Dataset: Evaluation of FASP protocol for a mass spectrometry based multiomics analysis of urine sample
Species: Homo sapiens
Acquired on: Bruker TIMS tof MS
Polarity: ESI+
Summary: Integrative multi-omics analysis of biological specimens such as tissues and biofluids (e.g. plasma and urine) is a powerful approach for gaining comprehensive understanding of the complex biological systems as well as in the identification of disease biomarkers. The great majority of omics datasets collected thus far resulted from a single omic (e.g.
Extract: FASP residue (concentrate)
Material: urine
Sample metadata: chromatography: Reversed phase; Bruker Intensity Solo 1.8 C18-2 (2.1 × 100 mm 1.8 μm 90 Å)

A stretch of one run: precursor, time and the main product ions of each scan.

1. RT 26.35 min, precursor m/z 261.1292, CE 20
53.9380 38
72.9371 30
252.2513 7
261.1280 100

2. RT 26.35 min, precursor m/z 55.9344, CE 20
42.8652 56
55.9341 100

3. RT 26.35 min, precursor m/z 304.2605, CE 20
41.0732 16
51.9392 53
55.9337 100
127.2227 18
158.2423 16
181.6733 18
232.3360 16
266.0804 16

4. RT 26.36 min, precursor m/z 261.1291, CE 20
98.9793 18
122.9494 55
128.9841 100
144.9032 80
179.0702 82
261.1275 92

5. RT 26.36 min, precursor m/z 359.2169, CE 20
200.0103 78
261.8950 78
359.2187 100

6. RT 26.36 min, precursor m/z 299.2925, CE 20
45.0335 74
71.0861 79
89.0583 98
138.9619 86
156.9731 67
167.9396 79
245.0000 21
299.2946 100

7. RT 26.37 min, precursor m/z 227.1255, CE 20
45.0329 100
50.9909 9
55.0553 94
103.0547 46
122.9495 48
167.0347 35
167.0836 10
168.9482 39

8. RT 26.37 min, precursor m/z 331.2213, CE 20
57.0513 28
57.0694 100
58.0716 81
70.9591 40
72.9366 23
150.9133 53
156.0673 29
163.9732 56
167.9175 63
178.9423 16
186.9392 49
192.9098 28
194.9354 64
212.9435 47
214.9297 67
245.9847 43
246.9894 48
331.2205 55

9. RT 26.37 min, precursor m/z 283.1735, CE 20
41.0380 53
43.0608 21
45.0341 100
45.3858 10
46.0292 22
49.1735 5
55.0530 7
57.0700 20
72.0422 31
99.5336 5
118.5987 5
130.9785 22
150.6331 5
162.0272 30
170.1569 28
212.2628 29
256.2609 21
265.2476 19

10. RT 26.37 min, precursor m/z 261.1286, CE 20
54.0847 18
59.9900 32
79.0554 100
261.1287 94

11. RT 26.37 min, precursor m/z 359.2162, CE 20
57.0698 90
61.0382 77
169.9871 10
228.9865 29
254.9463 37
323.0502 10
342.8652 57
359.2194 100

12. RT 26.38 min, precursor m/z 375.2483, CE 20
167.0938 4
198.9316 16
230.7431 4
272.9392 22
309.8210 7
312.9665 18
375.2491 100

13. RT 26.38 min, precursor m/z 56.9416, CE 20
55.9322 100
108.5510 47
147.9044 47
175.3194 47
300.5842 47
356.0899 47
437.4176 47

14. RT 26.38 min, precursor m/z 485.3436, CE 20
45.0340 100
60.9009 8
71.0864 33
89.0583 40
121.0625 33
129.8457 8
166.8501 8
205.1062 19
223.9867 15
315.1776 42
343.9607 8
347.9359 19
348.1358 8
411.6716 8

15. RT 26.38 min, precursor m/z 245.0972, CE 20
41.0388 91
43.0546 55
57.0689 98
119.0014 57
127.0221 84
150.8938 100

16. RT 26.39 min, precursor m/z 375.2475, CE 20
115.9532 19
166.2010 6
178.8832 25
302.1285 6
357.3100 6
375.2477 100

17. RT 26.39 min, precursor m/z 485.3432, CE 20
133.0844 100
149.1293 14
315.0772 10
330.1227 10
359.2052 26
361.8700 10
408.8545 36
425.8281 33

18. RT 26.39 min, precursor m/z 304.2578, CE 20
55.9333 100
98.8948 22
124.6967 22
148.7984 22
149.9263 92

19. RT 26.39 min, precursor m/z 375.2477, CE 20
82.9436 18
183.1082 4
251.9169 4
375.2496 100

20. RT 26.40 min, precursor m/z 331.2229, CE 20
55.9346 32
57.0686 46
105.9340 35
132.9024 45
163.9798 39
191.9433 40
192.9308 34
202.9224 32
205.9835 35
213.0676 69
331.2237 100

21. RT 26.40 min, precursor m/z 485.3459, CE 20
45.0327 100
46.0654 33
71.0835 43
165.0886 34
186.9143 13
209.1160 54
274.0979 7
300.8564 36
321.8366 7
335.2518 29
356.0514 7
359.2201 63
388.8581 50

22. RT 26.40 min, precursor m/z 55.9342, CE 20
55.9334 100

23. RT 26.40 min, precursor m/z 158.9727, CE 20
41.7854 10
55.9343 58
56.9417 100
59.0517 41

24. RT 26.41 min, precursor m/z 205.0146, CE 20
56.9643 94
68.2643 14
72.9348 100
98.9840 71
138.5440 14
162.7462 14

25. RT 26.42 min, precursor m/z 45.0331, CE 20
40.7014 100

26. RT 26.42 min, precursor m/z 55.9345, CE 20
55.0076 13
55.9342 100

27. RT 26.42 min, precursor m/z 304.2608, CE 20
119.0235 22
161.4615 22
193.4500 100
198.8301 22
263.5228 22
279.9577 22

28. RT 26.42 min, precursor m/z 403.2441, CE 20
108.9280 15
152.8773 81
233.1992 15
283.8578 39
338.1038 100
357.1674 15
403.2484 95

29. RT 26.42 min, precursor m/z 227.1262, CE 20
43.0528 94
80.9828 14
83.0843 44
91.0646 70
93.0701 100
131.0002 88

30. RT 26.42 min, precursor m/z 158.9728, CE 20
47.2874 17
56.9416 58
74.9535 100
109.3615 17

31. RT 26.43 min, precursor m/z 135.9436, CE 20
57.0867 18
98.7449 18
102.4556 18
116.9307 100
128.4489 18

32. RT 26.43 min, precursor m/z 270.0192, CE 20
57.0677 100
71.0943 98
102.0710 18
132.9025 61
150.9113 45

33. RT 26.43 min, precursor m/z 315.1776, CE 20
44.9901 12
66.9693 12
176.9900 75
196.9526 100
213.9212 43
245.0697 30
257.2478 32
307.7384 12

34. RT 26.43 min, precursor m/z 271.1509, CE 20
51.0255 100
55.0540 61
55.9335 51
66.9847 12
73.8757 40
150.9109 42
165.9019 35
176.1361 12
187.0511 12

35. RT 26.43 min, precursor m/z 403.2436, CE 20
72.1691 100
172.1374 53
180.2862 53
192.1672 53
222.7018 53
366.0920 53

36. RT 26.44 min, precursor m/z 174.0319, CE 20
56.8210 100

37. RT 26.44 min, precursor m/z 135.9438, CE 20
40.1776 100
96.9693 100

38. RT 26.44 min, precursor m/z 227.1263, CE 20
41.0394 65
41.0442 100
121.0640 91
210.8774 83
212.1152 20

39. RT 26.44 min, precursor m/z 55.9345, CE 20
55.9342 100

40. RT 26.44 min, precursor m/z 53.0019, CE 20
45.5362 100
50.7174 69

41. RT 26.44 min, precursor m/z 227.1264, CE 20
45.0331 100
45.1928 16
121.0642 55

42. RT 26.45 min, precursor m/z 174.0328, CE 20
40.7114 13
68.9348 100
109.7826 13

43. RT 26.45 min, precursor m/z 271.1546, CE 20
43.0550 100
55.0614 100
55.9345 66
61.0212 16
75.0613 16
132.9050 38
133.9029 57
151.9226 50
168.9208 43
224.1966 60
251.8171 16

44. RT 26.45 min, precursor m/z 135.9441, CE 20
46.7034 100
48.1124 100
84.0984 100

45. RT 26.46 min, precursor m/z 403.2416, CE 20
45.0355 79
129.1017 19
151.9322 19
213.2487 19
264.9778 40
273.9548 19
400.1455 19
403.2410 100

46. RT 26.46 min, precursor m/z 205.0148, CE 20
43.0197 100
51.9630 100
84.8771 100
87.7198 100

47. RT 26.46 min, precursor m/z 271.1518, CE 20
55.9341 36
71.0859 100
92.0164 15
165.8991 92
210.9848 76

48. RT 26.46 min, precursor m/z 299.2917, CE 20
45.0333 48
71.0877 100
87.9658 12
120.9533 55
178.9906 67
186.9367 34
224.9185 58
229.9316 40
239.0150 55

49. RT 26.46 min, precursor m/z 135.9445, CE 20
52.4991 100
117.7205 100

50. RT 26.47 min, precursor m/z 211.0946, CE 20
43.0530 60
81.8749 19
138.9626 100
201.1684 19

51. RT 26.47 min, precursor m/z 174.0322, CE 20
46.7991 27
88.9550 100

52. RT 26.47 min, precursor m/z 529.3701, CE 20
45.0343 40
87.0424 100
239.8318 12
362.8035 12
404.2304 58
430.6757 63
489.9393 40

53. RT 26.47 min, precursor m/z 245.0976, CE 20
41.0379 100
93.0676 50
211.9012 16
234.2565 16

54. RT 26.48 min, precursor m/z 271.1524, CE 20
41.0395 16
45.0334 100
136.0834 7
169.9441 31
230.9577 42
254.2444 51

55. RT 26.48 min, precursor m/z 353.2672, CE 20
41.0392 74
45.0345 100
48.0492 17
204.9716 52
293.9484 91

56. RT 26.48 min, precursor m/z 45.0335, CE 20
42.5037 100

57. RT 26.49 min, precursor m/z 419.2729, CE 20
171.0417 75
243.2295 16
276.8854 38
297.8850 39
304.2583 91
334.9522 34
345.2119 46
419.2737 100

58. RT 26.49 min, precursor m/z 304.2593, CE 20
43.0184 100
50.9326 20
50.9438 20
147.9732 91
154.9225 20
199.9269 47
224.9762 89

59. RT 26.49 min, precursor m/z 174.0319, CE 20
42.3318 16
58.0643 100
83.8939 16
89.9044 16

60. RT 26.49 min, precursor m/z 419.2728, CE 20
129.9030 12
228.0817 12
266.9169 12
315.2585 31
359.2198 89
361.8659 19
366.7892 31
419.2747 100

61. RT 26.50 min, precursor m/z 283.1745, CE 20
41.0379 21
45.0338 100
51.9401 23
57.0699 19
68.5138 4
73.0284 23
111.0795 17
122.3664 4
126.9601 20
135.1166 17
142.8448 4
158.9090 15
163.9640 25
189.8454 15
279.7737 4

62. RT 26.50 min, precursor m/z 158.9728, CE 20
55.9337 51
59.6223 15
74.9514 100
77.5435 15
96.4252 15
112.4717 15
129.6792 15

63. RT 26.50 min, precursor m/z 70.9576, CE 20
50.6212 41
55.9368 100

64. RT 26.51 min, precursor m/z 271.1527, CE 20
55.9338 30
57.0688 63
96.8548 11
113.9751 24
120.8688 11
185.9926 55
204.9379 62
208.8874 11
212.2366 29
212.9988 51
254.2472 100
255.2483 32

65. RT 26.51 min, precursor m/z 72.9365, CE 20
67.4228 100

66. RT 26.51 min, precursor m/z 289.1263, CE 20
55.9326 91
102.9494 44
131.0829 56
156.9543 100
179.9172 74
182.9058 60

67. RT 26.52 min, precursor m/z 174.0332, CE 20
71.0344 100
115.7642 100
131.4517 100
143.6179 100
171.8241 100

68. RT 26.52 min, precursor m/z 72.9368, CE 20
43.1270 14
53.3613 14
55.9347 100

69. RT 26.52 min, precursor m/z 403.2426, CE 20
193.9996 10
289.8847 22
345.8434 10
365.2084 10
403.2484 100

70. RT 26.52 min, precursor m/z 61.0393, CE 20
43.9830 100

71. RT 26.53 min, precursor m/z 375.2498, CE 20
43.0549 50
164.9264 23
223.9391 19
308.0031 9
375.2474 100

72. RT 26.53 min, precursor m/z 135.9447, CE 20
50.0144 100
50.0792 31
77.5352 31
92.6432 31

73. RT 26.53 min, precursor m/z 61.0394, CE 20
43.9836 100

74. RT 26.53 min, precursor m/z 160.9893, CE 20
56.9430 19
61.0396 100
111.4672 13
128.9000 13
